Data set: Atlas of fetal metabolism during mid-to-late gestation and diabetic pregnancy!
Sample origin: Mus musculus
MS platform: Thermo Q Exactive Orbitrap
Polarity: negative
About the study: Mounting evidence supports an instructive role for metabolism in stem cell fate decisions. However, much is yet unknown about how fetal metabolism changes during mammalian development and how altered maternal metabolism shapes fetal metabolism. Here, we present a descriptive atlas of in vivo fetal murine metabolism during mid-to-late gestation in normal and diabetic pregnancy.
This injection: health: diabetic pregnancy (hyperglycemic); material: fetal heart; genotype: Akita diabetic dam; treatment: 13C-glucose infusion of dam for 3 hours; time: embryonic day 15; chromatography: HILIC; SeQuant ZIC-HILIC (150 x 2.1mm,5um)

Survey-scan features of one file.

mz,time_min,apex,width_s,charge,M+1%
116.9402,16.29,5.4e4,17,-,-
588.6989,16.29,4.4e4,38,-,-
626.6925,16.29,4.0e4,38,-,-
406.8230,16.29,4.0e4,21,-,-
506.7528,16.29,3.7e4,45,-,-
366.8690,16.29,3.4e4,28,-,-
495.7624,16.29,3.3e4,38,-,-
97.9636,16.29,3.2e4,28,-,-
325.8459,16.29,3.1e4,17,-,-
240.8954,16.29,3.1e4,17,-,-
182.9220,16.29,2.9e4,17,-,-
138.8964,16.29,2.8e4,17,-,-
391.8180,16.29,2.4e4,45,-,-
770.6387,16.29,2.1e4,42,-,-
506.7791,16.29,2.0e4,49,-,-
404.8253,16.34,1.8e5,35,-,-
442.7815,16.34,1.8e5,49,-,-
414.7652,16.34,1.7e5,24,-,-
360.7969,16.34,1.6e5,21,-,-
564.7191,16.34,1.5e5,45,-,-
218.9132,16.34,1.4e5,24,-,-
134.9689,16.34,1.2e5,28,-,-
97.9825,16.34,1.1e5,24,-,-
141.9724,16.34,1.1e5,24,-,-
138.9577,16.34,1.0e5,17,-,-
300.8591,16.34,9.6e4,17,-,-
72.9751,16.34,9.1e4,17,-,-
400.7892,16.34,9.1e4,52,-,-
285.8537,16.34,8.6e4,24,-,-
382.8432,16.34,8.5e4,21,-,-
504.7816,16.34,8.1e4,45,-,-
520.7290,16.34,8.1e4,45,-,-
294.8253,16.34,8.0e4,21,-,-
262.9033,16.34,7.7e4,24,-,-
542.7372,16.34,7.7e4,28,-,-
444.7791,16.34,7.2e4,14,-,-
422.7972,16.34,7.0e4,24,-,-
686.6574,16.34,6.4e4,42,-,-
360.8357,16.34,6.4e4,38,-,-
183.0289,16.34,6.1e4,28,-,-
284.8854,16.34,6.1e4,17,-,-
376.8095,16.34,5.7e4,17,-,-
174.9231,16.34,5.6e4,21,-,-
724.6131,16.34,5.5e4,38,-,-
220.9229,16.34,5.4e4,17,-,-
100.9633,16.34,5.1e4,24,-,-
98.9473,16.34,5.1e4,17,-,-
582.6914,16.34,5.0e4,24,-,-
194.9482,16.34,4.6e4,59,-,-
526.7630,16.34,4.4e4,38,-,-
220.8754,16.34,4.2e4,21,-,-
182.9965,16.34,4.1e4,69,-,-
184.9876,16.34,3.8e4,142,-,-
666.6731,16.34,3.4e4,38,-,-
808.5947,16.34,3.3e4,42,-,-
545.7411,16.34,3.2e4,14,-,-
824.5678,16.34,3.2e4,38,-,-
194.9070,16.34,3.0e4,17,-,-
522.7268,16.34,2.9e4,45,-,-
179.9097,16.34,2.8e4,17,-,-
710.6380,16.34,2.6e4,31,-,-
604.7372,16.34,2.5e4,45,-,-
400.8154,16.34,2.4e4,14,-,-
472.7500,16.34,2.0e4,38,-,-
458.7552,16.40,1.8e5,21,-,-
436.7731,16.40,1.5e5,21,-,-
496.7106,16.40,1.4e5,21,-,-
338.8146,16.40,1.4e5,21,-,-
580.6931,16.40,1.3e5,24,-,-
374.7726,16.40,1.2e5,21,-,-
520.7547,16.40,1.0e5,14,-,-
116.9244,16.40,9.8e4,28,-,-
398.8171,16.40,9.8e4,17,-,-
115.9743,16.40,9.5e4,31,-,-
602.6749,16.40,9.4e4,45,-,-
482.7349,16.40,9.2e4,49,-,-
242.8945,16.40,8.5e4,21,-,-
177.9304,16.40,7.6e4,24,-,-
558.7108,16.40,6.8e4,17,-,-
618.6485,16.40,6.5e4,17,-,-
498.7089,16.40,6.2e4,17,-,-
460.7534,16.40,6.1e4,17,-,-
416.7634,16.40,5.9e4,24,-,-
256.8696,16.40,5.8e4,14,-,-
642.6930,16.40,5.8e4,21,-,-
664.6752,16.40,5.8e4,45,-,-
596.6668,16.40,5.6e4,17,-,-
680.6488,16.40,5.3e4,14,-,-
438.7711,16.40,5.3e4,17,-,-
702.6306,16.40,5.2e4,45,-,-
116.9638,16.40,5.2e4,31,-,-
536.7029,16.40,5.2e4,24,-,-
159.0054,16.40,4.6e4,28,-,-
116.9653,16.40,4.5e4,28,-,-
376.7708,16.40,4.4e4,17,-,-
240.8569,16.40,4.2e4,17,-,-
620.6470,16.40,4.1e4,14,-,-
182.8979,16.40,4.0e4,17,-,-
360.8616,16.40,3.8e4,14,-,-
626.7192,16.40,3.7e4,49,-,-
141.9536,16.40,3.4e4,28,-,-
202.9172,16.40,3.3e4,21,-,-
658.6671,16.40,3.3e4,21,-,-
862.5246,16.40,3.2e4,38,-,-
562.7138,16.40,3.0e4,17,-,-
202.9007,16.40,2.9e4,14,-,-
786.6129,16.40,2.9e4,35,-,-
503.7498,16.40,2.8e4,31,-,-
224.8829,16.40,2.8e4,17,-,-
622.6835,16.40,2.8e4,35,-,-
848.5484,16.40,2.8e4,31,-,-
134.9243,16.40,2.8e4,31,-,-
554.7273,16.40,2.8e4,14,-,-
159.9643,16.40,2.7e4,21,-,-
553.7273,16.40,2.7e4,35,-,-
196.9251,16.40,2.6e4,17,-,-
704.6284,16.40,2.6e4,42,-,-
984.4618,16.40,2.5e4,35,-,-
718.6038,16.40,2.5e4,42,-,-
726.6109,16.40,2.4e4,28,-,-
546.7398,16.40,2.4e4,24,-,-
114.9790,16.40,2.3e4,21,-,-
688.6552,16.40,2.2e4,35,-,-
116.9442,16.46,2.2e5,35,-,-
116.9748,16.46,1.2e5,28,-,-
162.9595,16.46,9.2e4,17,-,-
160.9250,16.46,7.1e4,35,-,-
72.9612,16.46,7.1e4,28,-,-
106.9926,16.46,4.5e4,24,-,-
125.0031,16.46,3.7e4,28,-,-
160.9539,16.46,3.4e4,35,-,-
740.5869,16.46,3.2e4,42,-,-
198.8754,16.46,2.8e4,14,-,-
726.6746,16.46,2.5e4,35,-,-
628.6908,16.46,2.3e4,38,-,-
810.5927,16.46,2.2e4,31,-,-
644.6914,16.46,2.0e4,17,-,-
116.9454,16.52,1.6e5,28,-,-
116.9730,16.52,1.3e5,21,-,-
72.9619,16.52,4.6e4,28,-,-
603.7058,16.52,2.3e4,31,-,-
146.9853,16.57,3.7e4,52,-,-
936.5414,16.57,2.5e4,14,-,-
644.6649,16.57,2.1e4,49,-,-
416.8415,16.63,7.4e4,17,-,-
670.6837,16.63,5.3e4,38,-,-
440.8018,16.63,4.0e4,18,-,-
792.6212,16.63,2.9e4,31,-,-
517.7446,16.63,2.5e4,17,-,-
538.7788,16.63,2.5e4,17,-,-
516.7973,16.63,2.4e4,14,-,-
334.8959,16.63,2.3e4,14,-,-
920.5667,16.63,2.1e4,14,-,-
816.6043,16.63,1.5e4,17,-,-
490.7791,16.69,3.1e4,17,-,-
449.7896,16.69,2.9e4,17,-,-
748.6283,16.69,2.0e4,28,-,-
375.8439,16.69,1.5e4,14,-,-
182.9791,16.75,2.3e4,49,-,-
182.9563,16.81,6.0e4,45,-,-
182.9458,16.81,2.5e4,31,-,-
461.7558,16.81,1.7e4,17,-,-
185.0269,16.81,1.3e4,78,-,-
634.6224,16.86,2.3e4,14,-,-
341.8203,16.86,1.6e4,14,-,-
420.8143,16.86,1.6e4,35,-,-
561.7141,16.86,1.5e4,14,-,-
277.8569,16.86,1.4e4,24,-,-
436.7737,16.92,1.3e5,21,-,-
374.7729,16.92,1.2e5,24,-,-
116.9710,16.92,5.4e4,11,-,-
536.7295,16.92,5.0e4,21,-,-
438.7712,16.92,4.6e4,21,-,-
512.6843,16.92,2.8e4,24,-,-
430.7389,16.92,2.7e4,17,-,-
560.7083,16.92,2.1e4,21,-,-
598.6650,16.92,2.0e4,18,-,-
538.7269,16.92,1.9e4,14,-,-
432.7373,16.92,1.6e4,14,-,-
696.6220,16.92,1.4e4,14,-,-
622.7108,16.92,1.2e4,14,-,-
400.8153,16.98,1.7e4,21,-,-
160.9089,16.98,1.5e4,57,-,-
158.9077,16.98,1.5e4,60,-,-
165.0397,16.98,1.1e4,233,-,-
238.8647,16.98,9.7e3,17,-,-
182.9551,17.04,7.5e4,91,-,-
232.9046,17.04,5.1e4,28,-,-
156.9073,17.04,4.9e4,49,-,-
298.8763,17.04,4.0e4,38,-,-
336.8082,17.04,3.5e4,25,-,-
184.9515,17.04,2.6e4,28,-,-
314.8507,17.04,2.3e4,28,-,-
498.7365,17.04,2.0e4,31,-,-
272.8375,17.04,1.9e4,21,-,-
161.9436,17.04,1.9e4,21,-,-
235.1208,17.04,1.8e4,95,-,-
394.7741,17.04,1.4e4,14,-,-
150.9460,17.04,1.2e4,31,-,-
312.8299,17.04,1.1e4,28,-,-
254.8625,17.09,8.6e4,28,-,-
380.8219,17.09,2.9e4,35,-,-
324.8557,17.09,2.8e4,31,-,-
340.8295,17.09,2.7e4,24,-,-
354.8186,17.09,1.7e4,21,-,-
365.9666,17.09,1.6e4,21,-,-
392.7736,17.09,1.6e4,17,-,-
496.7557,17.09,1.5e4,31,-,-
354.8304,17.09,1.3e4,24,-,-
425.9041,17.09,1.3e4,14,-,-
263.8628,17.09,1.1e4,21,-,-
387.9483,17.09,1.1e4,21,-,-
94.9762,17.09,1.1e4,89,-,-
169.0850,17.09,8.9e3,114,-,-
376.7999,17.15,4.4e4,31,-,-
320.8340,17.15,4.4e4,28,-,-
156.9385,17.15,3.4e4,42,-,-
364.8481,17.15,2.8e4,45,-,-
442.7696,17.15,2.7e4,25,-,-
256.8631,17.15,2.2e4,32,-,-
482.7629,17.15,1.9e4,46,-,-
190.8910,17.15,1.8e4,35,-,-
343.9586,17.15,1.7e4,28,-,-
266.8925,17.15,1.7e4,21,-,-
378.8000,17.15,1.6e4,14,-,-
181.9164,17.15,9.8e3,32,-,-
438.8145,17.15,9.6e3,25,-,-
211.1445,17.15,9.1e3,117,-,-
172.9161,17.21,1.4e5,46,-,-
216.9305,17.21,6.8e4,32,-,-
266.0105,17.21,4.0e4,50,-,-
338.8445,17.21,3.1e4,32,-,-
184.9892,17.21,2.7e4,74,-,-
278.8771,17.21,2.4e4,28,-,-
466.7896,17.21,1.8e4,28,-,-
222.0203,17.21,1.8e4,53,-,-
296.8558,17.21,1.7e4,21,-,-
480.7820,17.21,1.5e4,25,-,-
192.9149,17.21,1.5e4,29,-,-
253.9059,17.21,9.7e3,25,-,-
414.8099,17.21,9.4e3,14,-,-
157.9082,17.21,9.2e3,28,-,-
238.8884,17.27,1.2e5,46,-,-
210.9255,17.27,6.0e4,36,-,-
360.8264,17.27,5.0e4,28,-,-
304.8602,17.27,3.9e4,53,-,-
282.9028,17.27,3.5e4,36,-,-
174.9172,17.27,3.1e4,32,-,-
426.7955,17.27,2.9e4,28,-,-
308.8819,17.27,1.9e4,60,-,-
348.8744,17.27,1.9e4,29,-,-
292.8747,17.27,1.6e4,29,-,-
247.8887,17.27,1.5e4,25,-,-
409.9302,17.27,1.4e4,18,-,-
398.8360,17.27,1.2e4,18,-,-
287.9924,17.27,1.2e4,64,-,-
212.9573,17.27,9.7e3,18,-,-
270.8929,17.33,5.1e4,46,-,-
344.8524,17.33,4.9e4,68,-,-
322.8708,17.33,3.3e4,46,-,-
240.8898,17.33,2.7e4,39,-,-
370.8523,17.33,2.5e4,54,-,-
330.8594,17.33,2.4e4,75,-,-
306.0030,17.33,2.0e4,29,-,-
393.9564,17.33,1.9e4,39,-,-
146.9853,17.33,1.8e4,28,-,-
278.8813,17.33,1.7e4,46,-,-
358.8465,17.33,1.7e4,43,-,-
450.8157,17.33,1.3e4,89,-,-
310.8853,17.33,1.2e4,71,-,-
349.9926,17.33,1.1e4,39,-,-
240.9215,17.33,1.1e4,29,-,-
371.9747,17.33,9.1e3,29,-,-
350.8698,17.39,5.3e4,50,-,-
288.8948,17.39,4.6e4,344,-,-
250.9184,17.39,2.4e4,57,-,-
392.8343,17.39,2.0e4,61,-,-
101.9796,17.39,1.5e4,71,-,-
352.8410,17.39,1.3e4,64,-,-
316.8780,17.39,1.2e4,25,-,-
382.8635,17.39,1.0e4,128,-,-
536.7825,17.39,9.0e3,46,-,-
388.8668,17.39,8.9e3,29,-,-
410.8227,17.45,3.1e4,43,-,-
327.9847,17.45,2.5e4,43,-,-
280.8820,17.45,1.8e4,50,-,-
94.9820,17.45,1.4e4,121,-,-
476.8169,17.45,1.2e4,22,-,-
312.8753,17.45,1.1e4,46,-,-
338.8355,17.45,9.2e3,36,-,-
316.8924,17.51,1.9e4,327,-,-
442.8293,17.51,1.6e4,61,-,-
426.8538,17.51,1.4e4,205,-,-
434.8423,17.51,1.2e4,60,-,-
140.9770,17.57,1.8e5,353,-,-
206.9492,17.57,1.4e5,261,-,-
394.8486,17.57,1.9e4,128,-,-
386.8461,17.57,8.9e3,36,-,-
228.9316,17.63,1.9e5,194,-,-
294.9032,17.63,6.1e4,156,-,-
266.9290,17.63,3.6e4,327,-,-
312.9145,17.63,2.8e4,114,-,-
171.9593,17.63,2.4e4,177,-,-
116.9273,17.69,1.5e5,18,-,-
194.9051,17.69,6.8e4,22,-,-
162.9595,17.69,6.0e4,243,-,-
123.9453,17.69,4.6e4,18,-,-
105.9346,17.69,2.6e4,14,-,-
300.9163,17.69,2.2e4,302,-,-
117.9275,17.69,1.9e4,21,-,-
182.9807,17.69,1.8e4,39,-,-
184.9357,17.69,1.4e4,22,-,-
96.9870,17.69,1.2e4,339,-,-
137.9394,17.69,1.1e4,253,-,-
505.9878,17.69,1.0e4,184,-,-
366.8872,17.69,1.0e4,114,-,-
184.9666,17.75,1.8e5,357,-,-
166.9564,17.75,9.1e4,350,-,-
178.9024,17.75,2.3e4,53,-,-
297.1527,17.75,2.3e4,319,-,-
264.9082,17.75,1.8e4,138,-,-
288.8865,17.81,2.9e4,278,-,-
272.9217,17.81,1.9e4,114,-,-
227.9154,17.81,9.5e3,53,-,-
182.9551,17.87,6.5e4,54,-,-
306.8971,17.87,4.5e4,333,-,-
334.8951,17.87,3.5e4,163,-,-
312.1718,17.87,1.1e4,208,-,-
224.9149,17.93,3.4e4,167,-,-
182.9987,17.93,2.1e4,35,-,-
154.9462,17.93,2.1e4,121,-,-
400.8665,17.93,2.0e4,89,-,-
118.0078,17.93,1.3e4,402,-,-
226.9532,17.93,9.1e3,25,-,-
127.0501,17.93,9.0e3,36,-,-
234.9444,17.98,5.6e4,319,-,-
342.8728,17.98,2.2e4,236,-,-
280.8731,17.98,1.4e4,243,-,-
356.0007,17.98,9.0e3,82,-,-
158.9430,18.04,4.3e4,299,-,-
336.8677,18.04,3.9e4,353,-,-
118.9503,18.04,3.1e4,323,-,-
182.9826,18.04,1.4e4,21,-,-
448.8361,18.04,8.8e3,60,-,-
78.9577,18.10,2.2e4,351,-,-
328.8786,18.16,5.9e4,253,-,-
231.9146,18.16,1.8e4,329,-,-
286.0128,18.16,1.2e4,302,-,-
255.9003,18.16,1.1e4,110,-,-
118.9409,18.16,1.1e4,312,-,-
223.9180,18.16,9.8e3,64,-,-
460.8427,18.22,1.3e4,187,-,-
182.9890,18.28,6.6e4,32,-,-
182.9961,18.28,2.6e4,32,-,-
520.8081,18.28,1.1e4,211,-,-
430.8724,18.28,1.0e4,200,-,-
358.8468,18.34,1.3e4,21,-,-
312.9019,18.40,2.1e4,211,-,-
355.8776,18.40,1.3e4,328,-,-
118.9029,18.40,1.2e4,117,-,-
247.9110,18.40,1.0e4,208,-,-
196.9482,18.40,9.0e3,124,-,-
277.1838,18.46,9.1e3,113,-,-
138.9864,18.46,9.0e3,64,-,-
182.8981,18.52,4.0e4,46,-,-
136.9610,18.52,1.9e4,320,-,-
184.8932,18.52,1.2e4,25,-,-
376.8601,18.57,4.1e4,339,1,18
184.9364,18.57,1.8e4,67,-,-
262.9077,18.64,6.9e4,329,-,-
346.8766,18.64,1.2e4,239,-,-
420.8493,18.64,1.2e4,181,-,-
189.9577,18.69,1.0e4,166,-,-
287.8800,18.75,1.6e4,159,-,-
200.9566,18.81,1.0e5,327,-,-
182.9552,18.81,6.4e4,117,-,-
74.0234,18.87,1.1e4,464,-,-
294.9236,18.93,1.7e4,305,-,-
316.8818,18.93,1.5e4,325,-,-
253.0802,18.93,1.1e4,275,-,-
536.7834,18.93,1.0e4,57,-,-
184.9335,18.99,2.5e4,112,-,-
258.8913,18.99,2.0e4,292,-,-
299.8875,18.99,1.5e4,169,-,-
271.9078,18.99,1.5e4,319,-,-
120.9953,18.99,9.9e3,244,-,-
240.8891,18.99,9.9e3,32,-,-
354.8783,19.05,7.0e4,342,-,-
183.0295,19.05,3.7e4,32,-,-
185.0273,19.05,1.4e4,164,-,-
195.9510,19.05,1.3e4,316,-,-
320.8650,19.05,1.2e4,121,-,-
436.8252,19.11,1.3e4,254,-,-
232.9242,19.11,1.1e4,128,-,-
96.9960,19.11,8.8e3,86,-,-
292.9082,19.17,1.4e4,198,-,-
174.9735,19.17,1.0e4,248,-,-
276.8883,19.17,8.8e3,46,-,-
279.8911,19.23,1.1e4,196,-,-
184.9518,19.29,2.2e4,170,-,-
